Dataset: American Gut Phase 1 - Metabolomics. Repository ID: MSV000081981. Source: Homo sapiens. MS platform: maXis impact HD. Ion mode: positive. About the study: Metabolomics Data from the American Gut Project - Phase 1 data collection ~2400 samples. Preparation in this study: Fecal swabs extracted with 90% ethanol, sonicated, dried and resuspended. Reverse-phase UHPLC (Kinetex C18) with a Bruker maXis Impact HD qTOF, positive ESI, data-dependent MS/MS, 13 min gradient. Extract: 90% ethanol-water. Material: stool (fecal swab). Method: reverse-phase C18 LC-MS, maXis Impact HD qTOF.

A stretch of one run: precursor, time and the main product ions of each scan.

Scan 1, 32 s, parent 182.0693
119.048 16
123.043 31
136.075 100
137.080 8
141.958 4
147.044 9
165.054 88

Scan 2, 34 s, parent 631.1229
164.995 6
175.022 100
176.027 8
177.193 7
182.083 10
183.090 7
193.025 8
204.057 12
237.053 7
299.080 9
309.997 6
325.022 6
326.987 7
327.057 49
336.119 6
345.905 6
361.049 8
476.163 6
499.021 12
499.178 8
521.139 8
524.574 7

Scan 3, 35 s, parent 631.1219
175.021 100
176.025 11
183.091 10
193.031 26
256.066 10
305.984 7
312.035 7
316.017 7
327.056 31
365.112 7
367.095 9
368.096 11
379.002 12
419.086 8
431.059 8
469.082 9
475.994 9
498.185 9
502.103 8
502.835 9
530.175 8
622.035 12

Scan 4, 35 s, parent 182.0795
91.053 5
119.048 12
123.043 28
136.075 100
137.080 4
147.042 14
159.969 3
165.054 87
166.057 4
182.082 67

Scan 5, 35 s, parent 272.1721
84.077 11
84.951 13
113.057 6
158.086 11
175.114 17
194.122 10
209.041 12
213.126 17
228.118 8
244.048 8
253.125 7
254.157 7
255.098 9
255.142 10
256.144 7
256.194 7
270.141 6
272.168 100

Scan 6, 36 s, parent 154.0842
110.034 100
110.057 12
111.037 29
134.944 10
136.014 50
136.928 10
145.942 10
154.082 74

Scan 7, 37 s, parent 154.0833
78.996 17
95.085 18
108.985 14
110.033 100
128.048 30
130.980 25
131.951 18
136.000 20
136.039 20
154.085 98

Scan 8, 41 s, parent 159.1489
86.058 4
86.096 6
88.018 9
100.042 8
106.990 5
114.969 11
118.939 6
124.999 6
131.971 6
140.102 5
142.121 13
143.122 5
159.147 100

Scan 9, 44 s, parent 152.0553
78.997 12
82.043 5
89.061 17
101.010 7
124.072 8
127.049 7
128.017 11
133.930 7
134.051 7
134.107 8
135.027 7
152.057 100

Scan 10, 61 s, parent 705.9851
123.077 8
214.051 7
257.057 11
309.951 8
343.986 6
371.973 7
373.453 12
454.003 7
457.243 14
460.185 9
538.020 8
551.952 9
579.144 11
582.012 6
602.032 21
622.010 10
628.854 8
644.007 53
644.951 10
656.925 7
683.971 7
705.987 100

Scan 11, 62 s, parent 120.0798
93.070 3
96.998 5
103.053 15
111.023 4
120.080 100

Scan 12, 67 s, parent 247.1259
84.042 14
103.058 7
109.011 5
116.108 4
118.086 100
119.088 6
124.091 6
156.100 11
166.968 5
184.095 36
185.099 5
206.052 7
219.013 5
229.116 4
230.103 21
231.111 4
238.035 4
247.127 94

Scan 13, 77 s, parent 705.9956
168.001 5
290.932 7
354.023 5
355.013 6
398.793 5
413.973 6
436.803 8
456.007 8
470.415 10
536.891 6
538.006 6
542.998 5
582.021 6
602.022 19
603.029 6
613.000 6
622.042 7
643.931 8
644.015 100
645.002 9
645.054 11
685.946 10

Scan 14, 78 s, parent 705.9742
199.013 8
243.917 8
246.101 11
264.933 8
283.949 8
296.935 10
297.117 11
333.951 15
373.978 11
394.003 10
442.340 8
472.940 8
480.076 12
513.923 10
517.948 8
536.987 8
541.086 10
597.981 8
602.013 31
644.017 99
645.006 11
705.985 100

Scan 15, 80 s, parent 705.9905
82.942 14
83.021 14
88.111 16
246.909 9
263.915 9
278.051 10
395.756 10
420.063 14
421.889 11
436.047 10
480.001 10
492.843 16
511.955 10
533.940 14
580.873 10
582.005 20
602.022 48
611.348 12
628.252 10
644.013 100
657.981 10
685.992 17

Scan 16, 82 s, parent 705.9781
88.113 8
89.105 8
167.988 9
288.957 7
290.919 7
326.026 7
329.954 7
336.950 7
360.932 8
414.000 9
475.826 7
521.179 8
582.027 9
600.985 9
602.014 12
624.227 8
644.010 100
645.002 17
665.968 8
685.981 18
696.772 11
705.989 56

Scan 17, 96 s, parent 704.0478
80.949 10
86.954 7
87.052 8
374.953 8
444.415 9
449.967 7
503.955 8
504.693 7
522.522 9
538.003 8
539.006 8
547.049 8
553.049 9
570.871 8
582.004 7
584.802 11
602.022 21
622.037 7
627.854 7
644.018 100
645.021 9
665.948 7

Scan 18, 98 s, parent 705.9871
165.947 7
204.090 7
247.926 7
271.933 5
291.936 4
392.959 5
493.501 4
509.203 4
516.946 4
518.009 5
553.035 4
582.999 6
602.026 13
603.054 6
622.024 5
644.009 100
644.428 4
645.009 11
647.966 6
685.944 5
686.992 7
705.982 61

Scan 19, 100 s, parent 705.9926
82.933 9
206.965 7
237.066 9
242.929 7
246.921 15
254.924 9
365.002 11
431.221 9
446.962 9
469.940 11
504.043 8
506.880 10
518.009 15
602.020 24
603.019 13
623.027 8
637.871 8
637.953 8
644.006 100
645.008 32
675.919 7
705.985 92

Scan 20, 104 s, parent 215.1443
114.044 6
116.071 100
128.105 7
152.908 10
196.916 8
209.085 10

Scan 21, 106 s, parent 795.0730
171.080 4
174.052 16
362.966 3
371.919 4
378.041 5
404.476 4
426.466 3
644.011 100
645.019 23

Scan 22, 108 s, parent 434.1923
103.051 4
126.074 4
127.086 3
128.089 4
133.962 3
146.024 4
152.072 5
170.102 3
179.985 4
201.067 5
220.094 3
281.210 3
282.958 3
286.082 3
307.135 5
323.162 7
345.799 4
368.230 4
375.910 3
380.071 6
416.184 4
434.186 100

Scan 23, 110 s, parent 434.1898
114.068 4
116.072 6
201.065 10
203.033 7
215.083 6
217.102 4
220.919 4
224.091 5
254.028 4
261.148 4
266.052 4
279.134 4
301.212 6
305.157 4
323.155 6
349.133 4
359.996 5
363.060 4
392.180 5
417.163 4
424.966 5
434.190 100

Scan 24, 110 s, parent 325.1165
152.067 3
174.051 100
175.057 12
192.064 7
196.037 3
247.026 3
284.152 4
299.064 4

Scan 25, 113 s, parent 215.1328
84.957 7
110.055 8
116.070 100
117.073 15
128.067 12
152.074 9
159.033 6
175.115 6
189.053 9
206.043 7

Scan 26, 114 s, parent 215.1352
105.042 5
110.068 6
116.070 100
117.071 5
130.038 7
130.982 5
154.043 6
165.006 7
183.106 7
187.984 7
196.040 5
203.938 6
210.039 7
215.138 68

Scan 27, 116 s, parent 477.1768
128.004 12
146.006 6
152.068 11
175.032 5
204.084 8
215.138 6
218.072 13
236.079 6
255.094 5
258.066 14
275.972 8
276.075 29
280.063 14
294.085 25
295.087 7
316.124 6
318.104 7
322.170 5
357.179 7
389.012 6
434.743 8
477.175 100

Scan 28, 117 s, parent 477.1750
86.098 5
127.999 11
134.063 6
146.015 5
200.052 5
204.081 6
220.117 6
238.111 6
246.061 7
258.070 10
267.064 7
270.074 6
276.076 100
294.080 14
332.066 6
345.041 5
354.185 6
389.146 5
459.153 9
475.150 11
475.314 7
477.176 56

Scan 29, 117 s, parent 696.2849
128.004 8
250.062 5
258.066 19
259.066 6
262.075 5
276.046 5
276.074 43
278.160 5
289.039 5
294.082 9
384.081 5
399.007 5
404.775 6
446.120 5
460.182 7
461.152 5
475.146 5
477.174 100
478.175 31
478.371 5
479.170 4
520.148 5

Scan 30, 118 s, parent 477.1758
92.057 5
138.052 6
146.012 13
182.032 6
204.096 6
216.039 5
220.116 8
236.080 11
258.064 11
261.137 5
266.064 5
267.064 5
272.197 5
276.076 47
281.177 4
294.082 14
299.069 6
347.111 5
356.099 6
459.167 5
475.161 15
477.176 100

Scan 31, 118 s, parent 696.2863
104.028 4
200.062 5
218.068 3
228.058 3
236.081 6
258.074 3
259.082 3
276.075 50
294.084 11
299.103 3
347.116 3
459.170 5
475.149 7
476.163 4
477.173 100
478.173 20
479.176 3
481.174 5
483.963 3

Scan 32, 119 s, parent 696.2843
146.012 4
200.060 3
202.111 4
218.075 4
228.057 4
258.063 15
276.075 31
277.078 7
294.082 5
347.116 5
475.165 9
477.130 6
477.174 100
478.175 22
479.176 6
622.036 3

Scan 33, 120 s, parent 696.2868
200.059 5
210.043 3
236.081 3
258.067 9
276.075 27
277.083 7
294.085 3
475.158 7
477.175 100
478.176 19
479.178 3

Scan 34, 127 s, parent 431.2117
81.034 14
81.057 9
152.081 21
155.013 11
174.057 10
176.082 12
180.087 13
215.104 10
236.088 13
265.162 10
266.167 10
271.133 13
293.157 9
311.165 12
318.055 10
322.979 9
339.109 26
345.124 10
395.195 9
396.188 11
417.979 9
431.214 100

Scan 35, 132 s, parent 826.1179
146.063 5
188.070 26
205.097 29
206.103 3
413.970 3
477.991 6
540.010 7
558.017 4
622.027 100
623.036 12

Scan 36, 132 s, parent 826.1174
118.064 3
146.058 7
188.071 20
189.074 5
205.096 33
289.946 3
540.003 10
558.016 3
622.029 100
623.030 15

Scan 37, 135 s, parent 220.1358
84.958 39
121.097 30
123.065 41
134.093 32
136.074 35
146.097 71
151.070 39
152.148 35
160.106 30
175.121 47
176.072 100
176.093 32
178.125 27
179.095 50
180.094 30
189.078 33
190.086 39
191.088 27
193.100 35
194.050 35
199.128 47
204.099 26

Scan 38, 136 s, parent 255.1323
89.059 32
133.085 28
151.096 5
177.112 8
193.134 4
195.129 3
211.143 7
212.144 4
239.148 100
240.151 7

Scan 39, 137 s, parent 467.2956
86.096 22
115.938 3
116.068 9
135.098 4
145.139 4
186.095 3
229.081 3
229.154 100
230.157 26
261.139 6
262.146 3
264.050 3
377.134 4
409.480 4
433.154 4
465.199 6

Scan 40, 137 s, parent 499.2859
83.048 6
116.074 5
128.070 5
132.102 31
133.107 6
166.061 5
182.072 6
196.067 6
198.111 5
203.048 5
244.078 5
261.143 100
262.151 14
263.147 6
279.037 5
288.075 5
343.028 6
361.730 6
384.109 5
406.881 5
456.073 6
487.158 7

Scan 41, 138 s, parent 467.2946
86.096 14
116.067 16
117.077 4
147.114 5
148.108 3
229.154 100
230.154 12
231.162 3
277.127 3

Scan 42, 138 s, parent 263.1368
84.044 4
85.048 5
86.096 15
87.097 9
130.046 4
132.101 22
133.107 9
199.119 6
245.122 5
261.131 100
263.137 28

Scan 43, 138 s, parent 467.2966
85.081 4
87.098 4
115.084 4
116.070 20
123.047 4
130.078 3
145.132 3
158.023 4
160.042 4
160.094 4
176.043 4
213.101 3
229.153 100
230.161 25
231.151 5
276.140 4
331.996 5
374.123 4
423.732 4
428.206 5
431.221 5
440.115 4

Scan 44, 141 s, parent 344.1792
101.055 8
107.087 6
113.072 7
116.070 100
130.051 10
188.063 8
205.018 6
210.096 7
211.092 8
215.141 59
229.117 82
230.115 12
275.172 6
281.071 6
283.154 6
304.114 7
328.123 6
338.141 6
342.108 8
342.148 7
342.218 6
344.181 47

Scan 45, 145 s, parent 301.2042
89.058 27
133.085 29
177.112 13
239.145 4
283.174 100
284.176 11

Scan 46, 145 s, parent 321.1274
114.100 4
124.074 4
130.084 5
154.084 7
163.126 4
164.067 26
177.011 7
177.042 4
181.097 15
182.082 27
187.056 5
191.057 6
215.143 11
221.166 4
229.096 4
255.008 6
258.135 6
261.130 9
303.116 5
305.145 6
319.136 76
321.128 100

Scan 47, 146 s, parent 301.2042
89.059 22
133.085 23
177.111 10
283.175 100
284.178 11

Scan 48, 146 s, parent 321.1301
261.129 11
262.131 4
319.136 100
321.128 42

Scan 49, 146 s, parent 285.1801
89.059 100
90.063 24
91.061 4
107.069 4
133.084 79
134.087 20
151.102 6
177.112 26
178.116 14
196.123 3
222.144 4
239.147 6
240.152 4
258.146 5
283.175 48
285.179 10

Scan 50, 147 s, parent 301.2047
89.059 19
133.085 27
177.111 12
239.150 3
283.175 100
284.177 10

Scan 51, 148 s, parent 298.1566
87.042 4
89.058 35
103.037 20
107.070 4
131.068 4
133.085 46
136.046 3
136.076 8
147.064 4
163.096 4
175.096 7
177.110 18
182.076 3
222.104 3
235.062 5
235.119 4
251.146 5
269.151 6
276.878 3
283.175 100
284.174 3
296.167 5

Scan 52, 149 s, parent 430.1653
124.075 16
133.091 5
136.074 25
164.071 71
165.071 4
181.094 4
182.081 77
183.082 7
187.089 4
187.106 4
214.128 3
245.125 9
249.096 4
285.236 3
287.140 28
288.140 7
305.152 100
306.147 7
328.067 3
351.976 4
403.010 4
428.237 5

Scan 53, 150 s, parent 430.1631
86.100 5
99.059 3
99.078 3
124.073 7
131.119 3
136.076 9
164.069 39
165.073 15
171.037 4
182.080 94
183.084 7
245.129 11
248.124 3
287.141 23
302.151 6
305.150 100
306.150 16
385.221 3
391.990 3

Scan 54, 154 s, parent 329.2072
87.042 3
89.059 98
90.063 3
107.069 4
133.085 100
134.089 7
177.112 37
178.116 4
221.137 6
239.148 7
283.175 7
327.200 95
329.207 4

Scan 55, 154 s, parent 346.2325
89.059 46
90.063 3
133.085 45
134.088 4
177.111 21
221.138 6
239.147 4
283.175 5
327.201 100
328.204 33
329.207 5
344.227 6

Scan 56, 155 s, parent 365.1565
305.154 8
363.162 100
365.157 65

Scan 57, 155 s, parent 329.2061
89.059 100
90.062 4
133.085 96
134.089 11
177.111 43
178.117 4
195.122 4
221.136 9
239.147 9
283.177 9
327.201 94
329.207 4

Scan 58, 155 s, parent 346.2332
89.058 44
90.061 3
133.085 48
134.088 5
177.112 18
178.114 3
221.136 5
239.146 4
283.178 4
327.201 100
328.203 29
329.205 6
344.227 4

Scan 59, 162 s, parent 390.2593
89.059 38
133.085 36
134.089 3
177.112 18
221.139 5
327.202 4
371.227 100
372.230 24
373.233 5
388.254 17

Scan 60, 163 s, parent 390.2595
89.059 41
133.085 32
134.087 3
177.112 22
221.138 3
327.200 4
371.227 100
372.230 25
373.231 6
388.252 16

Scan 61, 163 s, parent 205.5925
87.026 10
115.019 8
124.073 8
126.041 12
133.085 5
139.051 43
145.019 14
152.063 5
159.087 8
161.065 71
161.877 13
163.027 37
163.206 4
177.043 10
181.036 20
183.078 100
183.843 6
189.042 18

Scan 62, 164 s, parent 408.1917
207.085 2
319.288 2
349.184 51
350.188 8
351.186 2
391.138 2
408.192 100

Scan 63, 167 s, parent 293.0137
86.092 10
114.059 8
116.068 6
117.054 7
129.103 6
132.009 6
146.980 8
149.067 6
156.007 9
164.091 9
167.113 5
169.082 6
172.074 6
184.094 9
201.094 5
226.130 10
228.147 8
229.094 7
245.092 5
258.058 10
291.142 7
293.014 100
